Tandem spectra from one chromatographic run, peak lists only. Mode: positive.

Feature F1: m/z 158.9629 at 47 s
- Major [above 15% of base peak]: 82.0247; 131.9772; 141.9634

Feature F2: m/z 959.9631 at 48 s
- Major [above 15% of base peak]: 490.3851; 566.7771; 620.7051; 638.6885; 688.7290; 708.2046; 807.6846; 830.7811; 957.9908; 959.9625
- Minor [below 15%]: 624.7180; 880.6294; 887.6433; 899.6180

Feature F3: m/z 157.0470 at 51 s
- Major [above 15% of base peak]: 157.0471
- Minor [below 15%]: 120.9794; 133.9763; 134.9756

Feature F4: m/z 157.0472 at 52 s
- Major [above 15% of base peak]: 106.9639; 157.0473
- Minor [below 15%]: 84.9623; 102.9695; 139.9613; 142.0769

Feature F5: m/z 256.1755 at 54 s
- Major [above 15% of base peak]: 133.0857; 230.9357; 232.0397; 239.1469; 240.1540
- Minor [below 15%]: 177.1104; 221.1512; 234.9507; 236.9617; 256.1790

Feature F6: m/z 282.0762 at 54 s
- Major [above 15% of base peak]: 133.0862; 182.0553; 203.9126; 238.0847; 282.0723
- Minor [below 15%]: 83.0204; 210.0594; 210.0883; 223.0564; 237.0849; 241.0932; 263.0795; 263.9039; 269.9259

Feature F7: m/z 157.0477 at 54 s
- Major [above 15% of base peak]: 157.0480
- Minor [below 15%]: 138.9890; 142.9830; 147.0509

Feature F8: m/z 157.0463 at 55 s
- Major [above 15% of base peak]: 157.0470
- Minor [below 15%]: 102.9674; 106.9687; 115.9693; 120.9853; 124.9814; 142.9854

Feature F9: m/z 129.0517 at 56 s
- Major [above 15% of base peak]: 129.0524
- Minor [below 15%]: 99.0424; 118.0313; 121.0320

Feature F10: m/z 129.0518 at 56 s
- Major [above 15% of base peak]: 129.0524
- Minor [below 15%]: 113.0608

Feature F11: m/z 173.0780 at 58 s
- Major [above 15% of base peak]: 173.0784
- Minor [below 15%]: 87.0448; 100.9875; 133.9878; 142.9827; 168.0213

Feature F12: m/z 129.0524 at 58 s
- Major [above 15% of base peak]: 129.0547
- Minor [below 15%]: 92.9490

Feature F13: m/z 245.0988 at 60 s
- Major [above 15% of base peak]: 245.0996
- Minor [below 15%]: 203.0299; 210.9843; 218.9714; 221.0473

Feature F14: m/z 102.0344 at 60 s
- Major [above 15% of base peak]: 80.9939; 84.9580; 88.0252

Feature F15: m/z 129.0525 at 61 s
- Major [above 15% of base peak]: 106.4998; 129.0532

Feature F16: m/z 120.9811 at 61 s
- Major [above 15% of base peak]: 79.0200; 84.9610; 102.9713; 120.9786

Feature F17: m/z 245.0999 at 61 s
- Major [above 15% of base peak]: 178.9228; 245.0995
- Minor [below 15%]: 175.0621; 185.0443; 213.0197; 218.0279; 223.0655; 227.9356; 234.9728

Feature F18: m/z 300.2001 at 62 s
- Major [above 15% of base peak]: 89.0566; 129.0537; 175.0964; 221.1363; 223.0764; 239.1485; 266.9463; 271.1432; 281.9226; 283.1766; 284.1754; 290.9222

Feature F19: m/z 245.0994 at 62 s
- Major [above 15% of base peak]: 245.1014
- Minor [below 15%]: 95.0838; 191.9132; 203.0400; 220.9347; 221.0021; 227.2097; 240.0237

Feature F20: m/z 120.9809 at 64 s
- Major [above 15% of base peak]: 84.9591; 88.0247; 102.9721; 117.0121; 120.9802

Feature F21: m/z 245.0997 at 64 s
- Major [above 15% of base peak]: 245.0990
- Minor [below 15%]: 192.9626; 226.9095

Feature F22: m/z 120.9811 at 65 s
- Major [above 15% of base peak]: 84.9599; 102.9671; 120.9808

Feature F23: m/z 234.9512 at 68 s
- Major [above 15% of base peak]: 118.9998; 130.9748; 195.0159; 216.9399; 216.9681; 225.0765; 234.9540
- Minor [below 15%]: 192.9793

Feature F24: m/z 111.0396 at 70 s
- Major [above 15% of base peak]: 79.0192; 88.0237; 92.0240; 97.0262; 100.9944
- Minor [below 15%]: 88.1153

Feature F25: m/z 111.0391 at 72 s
- Major [above 15% of base peak]: 88.0209; 91.0234; 96.0080; 97.0276; 100.0313; 108.8731; 109.0361

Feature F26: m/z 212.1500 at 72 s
- Major [above 15% of base peak]: 89.0816; 133.0956; 143.9938; 181.0399; 195.1196; 209.9540
- Minor [below 15%]: 172.0609; 176.9775; 192.9949

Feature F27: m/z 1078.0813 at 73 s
- Major [above 15% of base peak]: 119.8564; 157.0470; 157.0823
- Minor [below 15%]: 158.0937; 159.0860; 756.6956; 828.1007; 921.9977; 944.9722; 949.6707

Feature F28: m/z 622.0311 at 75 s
- Major [above 15% of base peak]: 622.0280
- Minor [below 15%]: 245.2904; 267.9451; 269.9387; 398.8681; 411.9906; 464.8858; 476.7711; 477.9783; 478.9740; 506.8929; 540.0141

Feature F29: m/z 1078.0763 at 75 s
- Major [above 15% of base peak]: 157.0456; 157.0842
- Minor [below 15%]: 157.1764; 158.0820; 161.0721; 173.0686; 538.7745; 733.8209; 742.9814; 743.7834; 902.0305; 946.6401; 1034.9860

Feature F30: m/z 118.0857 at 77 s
- Major [above 15% of base peak]: 118.0862

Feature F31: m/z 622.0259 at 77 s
- Major [above 15% of base peak]: 331.9596; 447.3688; 540.0031; 622.0291
- Minor [below 15%]: 252.9290; 272.9363; 290.0112; 337.1020; 373.9445; 466.7856; 467.8579; 477.9886; 479.0405; 513.8370

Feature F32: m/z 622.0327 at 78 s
- Major [above 15% of base peak]: 622.0342
- Minor [below 15%]: 206.9633; 247.9286; 251.9420; 267.9381; 348.3095; 358.2421; 410.8495; 455.9818; 539.9938; 544.3564; 561.7505; 565.1415; 584.8505

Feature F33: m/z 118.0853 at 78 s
- Major [above 15% of base peak]: 118.0871
- Minor [below 15%]: 107.0356

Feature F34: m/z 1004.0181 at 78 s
- Major [above 15% of base peak]: 943.9920; 944.9930
- Minor [below 15%]: 84.9109; 85.0834; 620.6633; 677.9772; 760.8920; 876.7256; 886.7742; 890.7783; 922.1262; 944.0732; 945.9804; 946.0648

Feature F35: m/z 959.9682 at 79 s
- Major [above 15% of base peak]: 297.2353; 381.0327; 398.8806; 411.8179; 447.9321; 627.8848; 673.9390; 739.6605; 768.6551; 957.9803
- Minor [below 15%]: 851.5933

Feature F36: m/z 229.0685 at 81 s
- Major [above 15% of base peak]: 145.0261; 191.9292; 191.9939; 209.9506; 211.9810; 224.9955; 229.0702
- Minor [below 15%]: 81.0681

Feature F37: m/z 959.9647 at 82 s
- Major [above 15% of base peak]: 256.9576; 395.9005; 722.6984; 958.0083; 959.9644
- Minor [below 15%]: 507.9335; 567.9924; 658.6761; 676.8860; 677.9858; 821.8518; 922.1389

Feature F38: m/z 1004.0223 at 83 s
- Major [above 15% of base peak]: 760.6735; 943.9852; 944.9915
- Minor [below 15%]: 223.0146; 767.2099; 822.5850; 869.3135; 922.0157; 922.7092

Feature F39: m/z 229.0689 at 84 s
- Major [above 15% of base peak]: 129.0480; 188.9754; 202.0486; 217.0758; 229.0666
- Minor [below 15%]: 200.8129; 209.0994

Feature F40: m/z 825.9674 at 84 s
- Major [above 15% of base peak]: 187.0585; 226.9970; 228.9098; 232.9241; 319.0529; 328.9040; 583.9409; 693.9547; 695.7183; 717.0009; 726.0162; 765.8313; 825.9568
- Minor [below 15%]: 130.9999

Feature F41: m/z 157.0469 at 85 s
- Major [above 15% of base peak]: 84.9564; 102.9754; 113.0367; 123.9708; 133.9818; 141.0877; 157.0484
- Minor [below 15%]: 97.9560; 104.0264

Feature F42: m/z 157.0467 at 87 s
- Major [above 15% of base peak]: 157.0479
- Minor [below 15%]: 125.0767; 126.0411; 128.0198

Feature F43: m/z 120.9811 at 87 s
- Major [above 15% of base peak]: 84.9600; 102.9678; 120.9774

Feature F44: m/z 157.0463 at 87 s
- Major [above 15% of base peak]: 124.9756; 157.0464
- Minor [below 15%]: 96.0421; 129.9823; 133.9809; 134.9358; 138.9926

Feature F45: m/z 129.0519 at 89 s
- Major [above 15% of base peak]: 129.0517
- Minor [below 15%]: 111.9701; 115.5021

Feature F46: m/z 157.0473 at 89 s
- Major [above 15% of base peak]: 156.1057; 157.0470; 157.0869

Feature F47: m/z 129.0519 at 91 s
- Major [above 15% of base peak]: 129.0514
- Minor [below 15%]: 98.5112

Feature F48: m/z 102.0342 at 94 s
- Major [above 15% of base peak]: 84.9799; 87.9603; 88.0243; 97.0294; 102.0365
- Minor [below 15%]: 79.0219

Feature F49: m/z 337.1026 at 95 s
- Major [above 15% of base peak]: 151.0930; 162.0526; 241.1434; 252.0816; 259.9030; 276.1588; 290.8921; 291.1119; 296.2057; 302.9013; 314.9286; 319.2821; 335.1526; 337.1049

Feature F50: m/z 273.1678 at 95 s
- Major [above 15% of base peak]: 163.1489; 177.0024; 205.0445; 245.0719; 254.9713; 273.1661
- Minor [below 15%]: 119.9862; 235.9479; 253.9566; 254.9221; 255.7318; 256.0036; 256.1259; 257.2454

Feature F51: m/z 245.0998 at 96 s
- Major [above 15% of base peak]: 216.9699; 220.9311; 245.1008
- Minor [below 15%]: 156.9745; 203.0358; 223.0303; 227.0145

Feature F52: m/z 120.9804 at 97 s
- Major [above 15% of base peak]: 84.9612; 102.9709
- Minor [below 15%]: 120.9818

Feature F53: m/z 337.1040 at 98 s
- Major [above 15% of base peak]: 115.0058; 186.9217; 251.1540; 314.8392; 335.1961; 335.2367; 337.1050

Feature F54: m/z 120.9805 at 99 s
- Major [above 15% of base peak]: 84.9597; 88.0260; 102.9707; 120.9804

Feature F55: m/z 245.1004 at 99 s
- Major [above 15% of base peak]: 151.0345; 225.9972; 245.1016
- Minor [below 15%]: 185.0721; 203.0411; 215.8331; 220.9761; 243.0744

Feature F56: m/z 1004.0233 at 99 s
- Major [above 15% of base peak]: 943.9907
- Minor [below 15%]: 431.0198; 512.7565; 769.9906; 777.1624; 865.4844; 870.7883; 880.8721; 922.0415; 924.6579; 945.0009; 946.0608; 946.1888; 949.6275

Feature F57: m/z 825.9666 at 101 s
- Major [above 15% of base peak]: 247.9325; 263.8989; 337.9032; 339.9550; 501.7515; 516.6826; 616.2536; 680.6673; 707.9397; 825.9756
- Minor [below 15%]: 358.8589; 579.9200; 653.0730; 692.6807

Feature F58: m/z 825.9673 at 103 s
- Major [above 15% of base peak]: 258.9149; 295.8911; 340.9120; 355.9043; 630.7701; 664.7369; 702.2368; 703.6973; 825.9719
- Minor [below 15%]: 337.9000; 490.2830; 692.0067; 714.6974; 783.9010

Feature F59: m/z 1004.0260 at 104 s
- Major [above 15% of base peak]: 863.6419; 922.0149; 943.9908; 944.1194
- Minor [below 15%]: 85.0853; 129.0530; 484.7935; 827.6242; 830.6639; 923.0099; 937.7520; 945.0557; 946.0448; 946.9962

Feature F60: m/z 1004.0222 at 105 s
- Major [above 15% of base peak]: 84.0925; 388.7934; 723.7468; 838.6409; 923.0243; 943.8654; 943.9927; 944.9894
- Minor [below 15%]: 281.1730; 615.7316; 742.7393; 769.9711; 927.9463; 944.4871

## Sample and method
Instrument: maXis
Study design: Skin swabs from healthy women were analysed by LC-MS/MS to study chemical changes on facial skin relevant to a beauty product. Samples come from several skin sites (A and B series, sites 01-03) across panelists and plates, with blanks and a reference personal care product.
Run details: run type: pooled QC; method: C18 reverse phase, ESI positive, maXis
Title: Shiseido skin samples
